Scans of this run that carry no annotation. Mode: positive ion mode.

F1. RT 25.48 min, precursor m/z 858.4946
86.0220 | 12
124.9470 | 4
146.9380 | 15
184.0860 | 100
268.0041 | 12
283.9871 | 17
511.4111 | 5
512.3150 | 4
575.5490 | 9
653.7100 | 9
674.5641 | 8
675.6100 | 63
799.5610 | 16

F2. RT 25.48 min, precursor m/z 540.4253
81.0791 | 5
102.1421 | 5
123.1360 | 14
133.1700 | 8
283.3051 | 15
299.0780 | 5
300.9611 | 6
334.7070 | 4
340.3890 | 100
505.4780 | 5

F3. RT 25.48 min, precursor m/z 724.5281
86.0270 | 11
146.9390 | 8
183.9710 | 6
362.3391 | 8
542.5021 | 100
666.5050 | 56

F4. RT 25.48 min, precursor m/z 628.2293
67.0121 | 20
81.0921 | 29
91.0020 | 21
93.1070 | 14
95.1130 | 43
107.0110 | 16
133.1591 | 24
149.0720 | 17
203.1930 | 16
223.0841 | 30
225.0910 | 31
241.0810 | 15
299.1260 | 18
341.3420 | 100
342.2920 | 65
355.1340 | 31
371.1001 | 15
373.1530 | 14

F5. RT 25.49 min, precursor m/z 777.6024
86.1191 | 28
146.9550 | 53
149.0081 | 7
184.0891 | 38
185.1051 | 7
207.9590 | 8
385.2140 | 9
386.2380 | 14
387.3221 | 25
392.3350 | 7
570.6610 | 9
571.6901 | 10
572.5980 | 35
592.5930 | 14
593.5330 | 19
594.5610 | 100
717.5341 | 7
718.6210 | 61

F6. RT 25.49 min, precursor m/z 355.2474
56.9401 | 29
68.9200 | 4
71.0360 | 7
72.9581 | 65
85.0130 | 6
91.0540 | 63
95.0730 | 7
109.0980 | 5
123.0610 | 4
149.0701 | 8
249.1111 | 16
267.1430 | 13
268.8720 | 21
277.1960 | 5
284.9680 | 100

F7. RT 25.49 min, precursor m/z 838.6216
184.0950 | 100
185.0681 | 26
186.0950 | 12

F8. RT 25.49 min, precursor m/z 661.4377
315.2870 | 19
316.3651 | 20
550.3340 | 16
605.3210 | 11
606.4020 | 100

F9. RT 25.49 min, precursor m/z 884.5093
86.0720 | 44
94.9500 | 12
97.0990 | 12
104.1231 | 35
184.0940 | 100
268.0070 | 92
283.9650 | 73
321.9120 | 14
389.2281 | 17
419.4260 | 12
425.9401 | 13
478.3221 | 30
525.2471 | 15
526.4410 | 15
562.1551 | 14
601.3840 | 12
601.7960 | 34
701.6080 | 31

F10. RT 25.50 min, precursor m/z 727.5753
86.0450 | 10
125.1121 | 5
146.8230 | 6
184.0340 | 100
543.7010 | 6
544.5100 | 37
668.4520 | 42
668.8910 | 5

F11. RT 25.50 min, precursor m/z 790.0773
70.8960 | 5
146.8140 | 9
162.9731 | 6
184.0670 | 100
185.2261 | 20
259.1911 | 6
494.8320 | 7
495.9151 | 7
592.4861 | 12
601.4941 | 5
608.1000 | 6
623.5280 | 23
650.4230 | 8
716.5130 | 7
732.4850 | 32
732.9911 | 5
747.5110 | 7
752.9481 | 8

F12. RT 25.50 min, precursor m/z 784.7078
88.0470 | 18
126.0340 | 11
183.8920 | 100

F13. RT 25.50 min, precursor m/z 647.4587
184.0671 | 21
283.1230 | 6
290.0490 | 5
295.0260 | 6
297.1520 | 5
379.2440 | 10
416.2000 | 6
479.2790 | 15
480.2640 | 44
535.3671 | 28
535.9741 | 9
536.3521 | 100
536.7890 | 15
591.2700 | 8
592.4641 | 81
592.9990 | 5
630.4651 | 8

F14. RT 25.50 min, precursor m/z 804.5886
86.0510 | 11
184.0260 | 100
185.0661 | 13
620.5290 | 28
744.6260 | 4

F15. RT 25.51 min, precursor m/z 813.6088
86.0820 | 6
184.0961 | 100
185.0730 | 37
186.0401 | 25

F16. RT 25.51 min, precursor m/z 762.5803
86.0240 | 7
183.9821 | 100
185.0420 | 41
186.0880 | 41
187.0661 | 9
762.5740 | 7

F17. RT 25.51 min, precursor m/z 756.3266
86.1201 | 4
184.0621 | 100
185.0110 | 21
186.0871 | 14
314.2990 | 16
571.5010 | 6

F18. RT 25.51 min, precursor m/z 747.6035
147.0161 | 5
184.0870 | 100
185.0461 | 15
286.3260 | 9
287.3080 | 13
623.5310 | 11

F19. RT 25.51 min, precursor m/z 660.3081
315.3670 | 35
316.2730 | 43
510.7730 | 4
550.3361 | 17
605.3491 | 11
606.4310 | 100

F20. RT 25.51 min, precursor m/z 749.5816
79.0320 | 7
81.0171 | 8
91.1040 | 10
93.0621 | 7
95.1060 | 7
121.1100 | 7
147.0570 | 9
184.0350 | 74
185.0231 | 21
186.0860 | 13
266.2760 | 8
267.1880 | 10
364.2490 | 25
365.3231 | 24
385.2820 | 69
386.2961 | 100
608.5161 | 6
625.5570 | 13

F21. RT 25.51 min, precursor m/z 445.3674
56.9621 | 9
71.0721 | 13
72.9980 | 23
91.0750 | 20
121.0600 | 5
139.1040 | 13
140.0680 | 8
148.9990 | 22
167.0330 | 16
185.0540 | 22
186.1810 | 18
203.0350 | 73
204.0450 | 52
225.0461 | 6
325.0140 | 7
341.0350 | 16
342.9890 | 5
359.0230 | 100

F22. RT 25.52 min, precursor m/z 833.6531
146.9510 | 25
184.0170 | 100
185.0440 | 8
628.6260 | 16
649.5341 | 8
650.5630 | 73
774.5341 | 25

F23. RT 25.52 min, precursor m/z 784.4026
87.0510 | 34
104.9700 | 5
126.0200 | 12
183.2350 | 13
183.8790 | 100
496.4100 | 5

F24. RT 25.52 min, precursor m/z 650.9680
283.1461 | 14
314.2480 | 19
355.1500 | 29
385.9871 | 9
401.8800 | 9
426.7070 | 13
427.8170 | 27
442.6960 | 10
469.7401 | 21
470.0700 | 20
484.8521 | 14
511.8790 | 28
512.3961 | 10
526.8810 | 19
553.9910 | 100
581.1580 | 29
585.7740 | 19
637.2211 | 13

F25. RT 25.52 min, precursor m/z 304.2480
55.0361 | 8
69.0291 | 45
72.8800 | 4
81.0560 | 6
83.1181 | 8
98.9751 | 13
111.0490 | 100
112.9880 | 20
143.1050 | 5
215.0260 | 10
287.1250 | 6

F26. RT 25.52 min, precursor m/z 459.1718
72.9410 | 15
91.1141 | 14
149.0080 | 34
150.0280 | 12
159.1010 | 83
166.9400 | 27
168.1440 | 20
216.0650 | 12
221.1540 | 20
222.0490 | 25
225.0810 | 46
226.1270 | 36
239.1350 | 39
240.0181 | 25
299.0270 | 11
299.7320 | 17
300.1050 | 23
383.2900 | 100

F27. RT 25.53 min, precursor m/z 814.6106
86.0691 | 14
146.9630 | 17
184.1040 | 100
185.0090 | 33
185.9901 | 26
187.0381 | 8
631.6021 | 28
755.5170 | 43

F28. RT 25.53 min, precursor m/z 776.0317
81.0981 | 13
86.0880 | 15
95.0721 | 13
146.9261 | 44
184.1210 | 48
185.0340 | 16
355.1540 | 19
356.1780 | 18
385.3270 | 65
386.2971 | 100
390.2710 | 31
391.3460 | 21
509.9190 | 19
513.8290 | 12
570.6270 | 27
592.5701 | 46
714.9400 | 10
716.7460 | 18

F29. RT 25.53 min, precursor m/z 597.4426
83.1080 | 6
429.2621 | 5
485.3661 | 74
541.4380 | 100

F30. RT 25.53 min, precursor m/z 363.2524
56.9720 | 54
80.9380 | 4
94.9400 | 5
123.1141 | 10
148.9740 | 100
202.2600 | 6
251.0990 | 36
307.0700 | 13
345.3240 | 5

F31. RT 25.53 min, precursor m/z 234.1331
54.9010 | 19
70.9490 | 6
72.9300 | 5
83.1020 | 12
89.0060 | 14
98.9960 | 7
101.0640 | 7
110.9481 | 61
117.0470 | 5
128.9690 | 11
147.1270 | 6
155.0750 | 62
173.0610 | 89
188.0011 | 6
199.1430 | 12
206.0210 | 7
216.7990 | 10
217.1620 | 100

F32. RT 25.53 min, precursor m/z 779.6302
86.1141 | 21
146.9570 | 43
184.0211 | 89
465.2360 | 4
575.5770 | 32
597.5520 | 100
721.5341 | 46

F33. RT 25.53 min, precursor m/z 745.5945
86.0490 | 4
146.9641 | 4
184.0350 | 100
185.0710 | 21
186.1181 | 4
604.5891 | 4
621.4650 | 11

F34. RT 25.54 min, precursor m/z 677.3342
184.0570 | 16
185.1390 | 6
315.3590 | 11
316.3760 | 12
511.3181 | 16
555.0130 | 6
567.3781 | 34
623.5050 | 30
661.4760 | 12
662.3331 | 100

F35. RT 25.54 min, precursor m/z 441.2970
56.9930 | 7
81.0350 | 4
83.0780 | 4
99.1100 | 100
121.0421 | 5
158.9520 | 14
180.9670 | 6
265.1800 | 6
341.2860 | 6
352.1620 | 35
381.2591 | 12
385.2191 | 4
423.2610 | 6

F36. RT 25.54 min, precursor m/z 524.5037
86.0810 | 5
184.0871 | 100
250.2980 | 31
268.2690 | 5
341.2770 | 4
506.4370 | 18
524.4970 | 46

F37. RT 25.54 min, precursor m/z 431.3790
56.9600 | 17
68.9981 | 9
71.0391 | 22
72.9680 | 10
85.1041 | 12
94.9791 | 12
151.0260 | 21
165.0800 | 30
166.0420 | 30
167.0630 | 100
179.0160 | 19
181.0630 | 10
193.1640 | 14
207.1530 | 22
217.1100 | 16
221.1700 | 10
360.9070 | 29
375.2610 | 11

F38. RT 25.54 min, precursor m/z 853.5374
86.0481 | 13
125.0900 | 7
146.9490 | 6
184.0170 | 100
267.7260 | 7
268.0300 | 15
283.9480 | 18
285.2070 | 10
321.9050 | 6
570.6360 | 7
571.3060 | 4
571.6100 | 10
577.4700 | 5
649.5850 | 4
671.4980 | 37
795.5701 | 6

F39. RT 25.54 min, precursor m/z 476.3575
72.9960 | 15
91.0490 | 11
117.0670 | 6
149.0080 | 43
167.0771 | 53
221.1080 | 83
225.0310 | 94
226.9830 | 12
239.0150 | 100
281.0440 | 15
295.1520 | 72
299.0420 | 88
312.9890 | 8
339.1990 | 5
355.0570 | 14
364.2140 | 10
369.0740 | 76
381.3550 | 36

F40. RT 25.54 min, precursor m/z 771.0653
70.9400 | 6
86.0591 | 5
95.1100 | 5
146.9690 | 12
184.0590 | 100
184.9890 | 15
310.1931 | 5
315.3060 | 22
625.5471 | 5
647.5170 | 19

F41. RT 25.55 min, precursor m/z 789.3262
68.9430 | 9
81.0390 | 8
83.0571 | 13
85.0440 | 11
86.0540 | 24
146.8880 | 35
184.0750 | 87
185.0230 | 29
186.0220 | 31
187.0380 | 10
268.2230 | 15
312.3250 | 17
490.0900 | 23
534.0131 | 16
606.5180 | 44
729.5820 | 10
730.5580 | 100
772.0330 | 8

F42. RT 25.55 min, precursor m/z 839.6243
86.0880 | 6
184.0670 | 100
185.1080 | 36
186.0621 | 21

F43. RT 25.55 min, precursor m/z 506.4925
250.2431 | 100
264.1820 | 4
268.3250 | 13

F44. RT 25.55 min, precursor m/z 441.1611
70.9930 | 4
83.0941 | 6
95.0770 | 5
97.0260 | 5
98.9970 | 100
109.1050 | 5
111.1030 | 6
122.8491 | 4
126.9740 | 4
133.0821 | 4
158.9890 | 12
180.9650 | 10
199.0741 | 7
265.1400 | 8
352.0861 | 41
356.6811 | 4
381.3640 | 15
385.3090 | 7

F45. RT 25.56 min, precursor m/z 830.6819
86.0900 | 17
146.9480 | 17
184.0621 | 63
184.9830 | 6
570.6320 | 4
625.5560 | 10
647.5920 | 100
771.5060 | 32

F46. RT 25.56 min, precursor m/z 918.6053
104.1051 | 13
183.9891 | 16
203.1230 | 14
289.8030 | 14
290.1730 | 19
306.1140 | 12
355.3430 | 31
357.0191 | 9
391.2161 | 9
528.1840 | 9
614.3651 | 10
628.5360 | 12
641.4960 | 100
641.8100 | 23
650.5560 | 58
774.6370 | 25
805.2640 | 10
833.7120 | 31

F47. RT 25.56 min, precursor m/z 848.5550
86.0940 | 14
162.9441 | 18
184.0730 | 100
185.2290 | 6
597.4650 | 6
665.5270 | 10
780.4980 | 5
789.5630 | 24

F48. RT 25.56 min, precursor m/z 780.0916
86.0120 | 20
146.9711 | 44
184.0820 | 90
465.2750 | 4
575.5120 | 31
597.5571 | 100
721.5690 | 45

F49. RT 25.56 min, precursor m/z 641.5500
66.9860 | 16
69.0530 | 7
70.9911 | 12
81.0980 | 15
83.1021 | 8
85.0180 | 19
90.9451 | 13
94.9910 | 31
97.1240 | 13
105.0760 | 9
107.0910 | 10
109.1360 | 11
119.0581 | 17
123.1150 | 13
132.9651 | 9
203.2450 | 12
355.4090 | 100
641.5500 | 81

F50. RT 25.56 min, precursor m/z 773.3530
79.0660 | 6
81.0411 | 7
91.0731 | 6
93.0301 | 7
95.1111 | 9
105.0630 | 5
107.0790 | 4
119.1360 | 5
121.1011 | 4
147.0090 | 11
184.1030 | 75
185.0390 | 19
186.0290 | 7
385.2590 | 100
390.3620 | 28
591.6000 | 9
650.5300 | 6
715.5211 | 5

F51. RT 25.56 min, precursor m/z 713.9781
184.0960 | 100
354.8070 | 9
369.2891 | 12
382.7180 | 40
397.7680 | 18
424.5150 | 11
424.9410 | 52
439.7621 | 15
466.5700 | 17
466.9430 | 15
481.8930 | 9
508.9821 | 65
512.8960 | 35
540.5621 | 10
541.0790 | 18
562.7040 | 8
576.9880 | 54
604.0620 | 16

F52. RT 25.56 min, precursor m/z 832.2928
86.1171 | 17
146.9411 | 32
184.0300 | 43
491.3330 | 4
627.5430 | 20
649.5650 | 100
773.5880 | 36

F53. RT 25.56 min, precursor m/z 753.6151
87.9010 | 11
183.9240 | 100

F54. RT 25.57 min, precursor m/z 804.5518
86.0661 | 14
146.9841 | 18
184.0101 | 35
313.2730 | 5
599.5400 | 10
621.5200 | 100
745.4921 | 30

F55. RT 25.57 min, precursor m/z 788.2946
71.0640 | 6
86.0980 | 15
95.0620 | 5
109.1210 | 6
147.0160 | 12
184.0011 | 100
184.9740 | 38
186.0240 | 35
187.0700 | 10
267.1730 | 6
279.2780 | 4
605.5670 | 25
647.5290 | 6
729.6050 | 48

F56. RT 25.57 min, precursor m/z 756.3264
86.1220 | 4
184.1411 | 100
185.0531 | 20
186.0610 | 12
315.3151 | 10
572.6171 | 4

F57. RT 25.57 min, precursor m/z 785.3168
183.9790 | 100
185.0080 | 64

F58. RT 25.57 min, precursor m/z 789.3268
71.0400 | 6
86.0840 | 18
147.0181 | 16
184.1080 | 91
585.6180 | 15
607.6021 | 52
649.5710 | 5
731.5740 | 100

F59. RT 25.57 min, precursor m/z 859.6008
86.0910 | 18
95.0820 | 5
146.9130 | 36
184.0981 | 64
185.0940 | 5
267.7801 | 5
268.0970 | 5
268.9781 | 6
285.0451 | 6
654.5281 | 27
675.5270 | 16
676.5911 | 100
800.6000 | 20

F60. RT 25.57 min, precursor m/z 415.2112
71.0550 | 7
72.9470 | 5
84.9970 | 5
91.0130 | 4
99.1021 | 5
101.0460 | 7
120.1360 | 100
123.0440 | 4
129.0690 | 6
151.0070 | 9
152.0120 | 5
178.0100 | 5
191.0320 | 5
202.1580 | 9
346.0110 | 22
360.2300 | 10

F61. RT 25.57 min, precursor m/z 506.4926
66.9440 | 5
83.0220 | 5
97.0901 | 8
109.1451 | 6
122.9850 | 27
135.0220 | 8
138.9861 | 7
181.1511 | 5
250.2720 | 77
251.2231 | 100
265.2601 | 8
268.2680 | 12
334.8081 | 4
447.3000 | 5
448.2520 | 6
451.4801 | 12
489.4281 | 14

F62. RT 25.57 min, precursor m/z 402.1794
91.0080 | 11
99.0490 | 100
100.0091 | 37
128.9050 | 13
148.9500 | 20
171.0531 | 23
185.1321 | 13
221.0820 | 33
222.1190 | 31
224.8851 | 25
225.2090 | 28
226.0410 | 58
239.1911 | 28
240.0820 | 47
295.0800 | 14
296.1640 | 51
299.9731 | 16
314.0450 | 16

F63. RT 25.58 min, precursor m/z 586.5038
70.9820 | 9
155.0690 | 5
230.8590 | 4
307.0280 | 6
363.1220 | 26
397.4281 | 26
398.3361 | 71
418.3340 | 9
419.2260 | 14
426.3521 | 29
473.4211 | 10
474.3940 | 51
475.3741 | 100
530.4160 | 13
531.4150 | 83
569.3571 | 4

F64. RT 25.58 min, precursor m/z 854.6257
86.0590 | 14
146.9501 | 4
184.0650 | 100
267.9820 | 13
269.0480 | 4
283.9330 | 15
284.9710 | 6
570.6720 | 4
571.5230 | 7
577.6030 | 4
671.5450 | 24
795.6340 | 6

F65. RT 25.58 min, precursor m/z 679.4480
146.9211 | 8
184.0600 | 23
185.0540 | 7
315.3080 | 6
455.1650 | 5
511.2870 | 36
567.3410 | 99
620.0101 | 5
623.4690 | 100
661.4850 | 19
662.2920 | 73

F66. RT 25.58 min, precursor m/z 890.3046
83.0170 | 10
97.1161 | 8
104.0510 | 8
132.8451 | 8
184.0100 | 33
268.3170 | 36
305.9301 | 12
341.2270 | 24
342.2020 | 16
528.1281 | 10
542.5541 | 9
589.8990 | 24
590.2540 | 10
629.6481 | 9
630.4951 | 100
634.1680 | 10
729.5200 | 11
872.5190 | 22

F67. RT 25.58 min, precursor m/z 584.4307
133.0930 | 4
415.2171 | 6
416.2760 | 7
471.3150 | 25
471.9670 | 4
472.3250 | 86
527.3561 | 7
528.3931 | 100

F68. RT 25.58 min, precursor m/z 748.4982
78.9451 | 4
81.0311 | 5
91.0430 | 7
93.0471 | 7
95.1000 | 6
105.0611 | 5
121.1581 | 5
146.9570 | 8
184.0421 | 99
185.0390 | 27
186.1060 | 9
266.2491 | 9
279.2690 | 7
287.2851 | 10
288.3170 | 10
364.2990 | 24
385.3200 | 100
624.5441 | 12

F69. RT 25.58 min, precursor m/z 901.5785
86.0901 | 29
104.0370 | 66
105.1400 | 25
146.8510 | 29
184.0790 | 100
213.2181 | 26
269.1370 | 49
282.0930 | 24
294.1561 | 23
303.1200 | 25
361.1840 | 24
433.1700 | 31
535.7140 | 28
552.4230 | 21
641.3560 | 46
641.7340 | 74
650.6600 | 61
757.5930 | 35

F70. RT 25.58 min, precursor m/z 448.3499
56.9640 | 26
70.9770 | 16
73.0210 | 13
85.0960 | 21
99.1270 | 30
119.0520 | 11
132.9831 | 10
148.9310 | 100
149.9971 | 51
151.0731 | 12
167.0271 | 12
168.0790 | 12
185.1410 | 12
360.0840 | 18
361.2160 | 10
361.9930 | 37
413.0601 | 9
430.0680 | 9

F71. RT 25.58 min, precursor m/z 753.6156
184.2060 | 100
185.0180 | 43
186.0090 | 19
570.6310 | 6

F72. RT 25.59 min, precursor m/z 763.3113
184.1391 | 13
185.0701 | 6
186.0480 | 6
286.3101 | 100
746.3320 | 22

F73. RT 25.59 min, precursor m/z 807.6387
86.1071 | 7
147.0340 | 6
184.1021 | 100
185.0381 | 14
602.5941 | 4
624.5881 | 16
748.5740 | 6

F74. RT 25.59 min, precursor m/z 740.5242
146.9301 | 6
184.1410 | 100
185.0720 | 23
186.0600 | 9
313.2851 | 13
535.6271 | 8
557.5551 | 6
599.5961 | 30
681.5350 | 24

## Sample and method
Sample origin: Homo sapiens
Mass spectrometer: Orbitrap Eclipse
Method: MS/MS in quadrupole linear ion trap
Material: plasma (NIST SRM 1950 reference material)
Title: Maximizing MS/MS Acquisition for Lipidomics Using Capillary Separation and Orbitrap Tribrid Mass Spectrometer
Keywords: lipidomics, nanoLC, tribrid instrument
MassIVE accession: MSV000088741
